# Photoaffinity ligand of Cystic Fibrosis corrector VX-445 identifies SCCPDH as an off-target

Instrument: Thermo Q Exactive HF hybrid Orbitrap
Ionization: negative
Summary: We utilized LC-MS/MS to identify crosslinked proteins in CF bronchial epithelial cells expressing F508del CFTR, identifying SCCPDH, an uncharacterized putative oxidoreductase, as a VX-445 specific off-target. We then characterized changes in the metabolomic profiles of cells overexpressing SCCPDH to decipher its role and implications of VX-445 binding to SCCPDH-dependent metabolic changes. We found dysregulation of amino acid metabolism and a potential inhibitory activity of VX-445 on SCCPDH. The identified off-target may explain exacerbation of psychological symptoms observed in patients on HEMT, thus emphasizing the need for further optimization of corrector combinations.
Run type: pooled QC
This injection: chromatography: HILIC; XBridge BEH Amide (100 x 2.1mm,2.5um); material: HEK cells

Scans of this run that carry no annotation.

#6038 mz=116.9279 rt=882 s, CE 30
mz 58.4188 abund 28, mz 61.5460 abund 30, mz 63.1374 abund 26, mz 78.9049 abund 25, mz 99.9256 abund 220, mz 116.9279 abund 999

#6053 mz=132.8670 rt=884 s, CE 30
mz 55.0795 abund 52, mz 80.4995 abund 52, mz 95.1250 abund 51, mz 106.2087 abund 49, mz 115.4123 abund 53, mz 132.8672 abund 999

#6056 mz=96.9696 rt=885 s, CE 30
mz 78.9591 abund 999, mz 96.9696 abund 96

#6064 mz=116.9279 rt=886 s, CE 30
mz 62.7134 abund 26, mz 83.1275 abund 31, mz 95.3497 abund 34, mz 99.9258 abund 258, mz 111.4928 abund 39, mz 112.5071 abund 31, mz 116.9278 abund 999

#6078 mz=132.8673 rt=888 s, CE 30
mz 80.1848 abund 49, mz 125.3560 abund 52, mz 132.8672 abund 999

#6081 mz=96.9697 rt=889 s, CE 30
mz 78.9591 abund 999, mz 96.9697 abund 101

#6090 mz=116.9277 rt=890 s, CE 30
mz 56.7270 abund 29, mz 88.2790 abund 35, mz 88.7572 abund 31, mz 99.9259 abund 246, mz 116.9279 abund 999

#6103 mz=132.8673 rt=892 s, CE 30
mz 51.2726 abund 50, mz 65.3175 abund 46, mz 87.5334 abund 47, mz 132.8672 abund 999

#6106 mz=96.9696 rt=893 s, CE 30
mz 78.9590 abund 999, mz 96.9695 abund 97

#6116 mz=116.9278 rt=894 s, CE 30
mz 51.9690 abund 31, mz 99.9257 abund 279, mz 103.0990 abund 35, mz 116.9278 abund 999

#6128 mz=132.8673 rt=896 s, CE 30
mz 51.4036 abund 36, mz 58.4619 abund 42, mz 69.6400 abund 38, mz 129.7994 abund 42, mz 132.8672 abund 999

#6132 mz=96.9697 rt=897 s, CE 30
mz 78.9591 abund 999, mz 96.9697 abund 100

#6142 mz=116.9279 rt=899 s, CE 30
mz 99.9258 abund 236, mz 116.9280 abund 999

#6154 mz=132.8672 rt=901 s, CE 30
mz 53.4399 abund 43, mz 66.0639 abund 43, mz 73.3068 abund 37, mz 132.8672 abund 999

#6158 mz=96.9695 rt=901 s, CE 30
mz 78.9590 abund 999, mz 96.9695 abund 93

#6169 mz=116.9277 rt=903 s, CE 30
mz 55.4880 abund 29, mz 93.0629 abund 31, mz 98.1425 abund 32, mz 99.9260 abund 219, mz 116.9279 abund 999

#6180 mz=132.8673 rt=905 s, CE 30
mz 50.4918 abund 37, mz 65.2359 abund 48, mz 65.4757 abund 43, mz 75.1595 abund 42, mz 87.0848 abund 37, mz 100.8357 abund 42, mz 103.7719 abund 48, mz 121.2393 abund 43, mz 123.4467 abund 45, mz 132.8671 abund 999

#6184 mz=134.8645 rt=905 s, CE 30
mz 70.2505 abund 44, mz 70.4754 abund 41, mz 71.9929 abund 44, mz 76.1261 abund 47, mz 104.0929 abund 41, mz 133.2495 abund 46, mz 134.8648 abund 999

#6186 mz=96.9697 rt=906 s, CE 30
mz 78.9589 abund 999, mz 96.9694 abund 103

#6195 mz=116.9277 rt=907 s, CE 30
mz 58.7739 abund 33, mz 67.4627 abund 32, mz 74.7874 abund 34, mz 99.9258 abund 251, mz 103.1662 abund 31, mz 116.9279 abund 999

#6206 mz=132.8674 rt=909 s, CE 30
mz 67.7516 abund 45, mz 98.1214 abund 43, mz 132.8673 abund 999

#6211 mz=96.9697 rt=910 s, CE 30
mz 78.9592 abund 999, mz 96.9697 abund 100

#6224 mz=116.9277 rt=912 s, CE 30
mz 99.9256 abund 261, mz 100.1509 abund 34, mz 116.9276 abund 999

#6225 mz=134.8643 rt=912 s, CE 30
mz 61.6291 abund 42, mz 72.4344 abund 46, mz 89.5021 abund 45, mz 106.5963 abund 44, mz 134.8647 abund 999

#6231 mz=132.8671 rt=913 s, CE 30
mz 58.7065 abund 48, mz 78.1207 abund 46, mz 81.0636 abund 42, mz 114.2097 abund 47, mz 132.8673 abund 999

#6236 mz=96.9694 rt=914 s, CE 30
mz 78.9590 abund 999, mz 96.9696 abund 97

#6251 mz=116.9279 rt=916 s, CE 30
mz 68.9728 abund 33, mz 99.9257 abund 230, mz 116.9277 abund 999

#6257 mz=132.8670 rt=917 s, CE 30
mz 59.6798 abund 41, mz 66.0781 abund 45, mz 72.8685 abund 44, mz 111.1872 abund 42, mz 128.9025 abund 42, mz 132.8672 abund 999

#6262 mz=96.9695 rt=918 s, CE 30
mz 78.9588 abund 999, mz 96.9693 abund 95

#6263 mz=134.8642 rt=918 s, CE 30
mz 57.2183 abund 43, mz 58.9670 abund 42, mz 82.0393 abund 35, mz 134.8647 abund 999
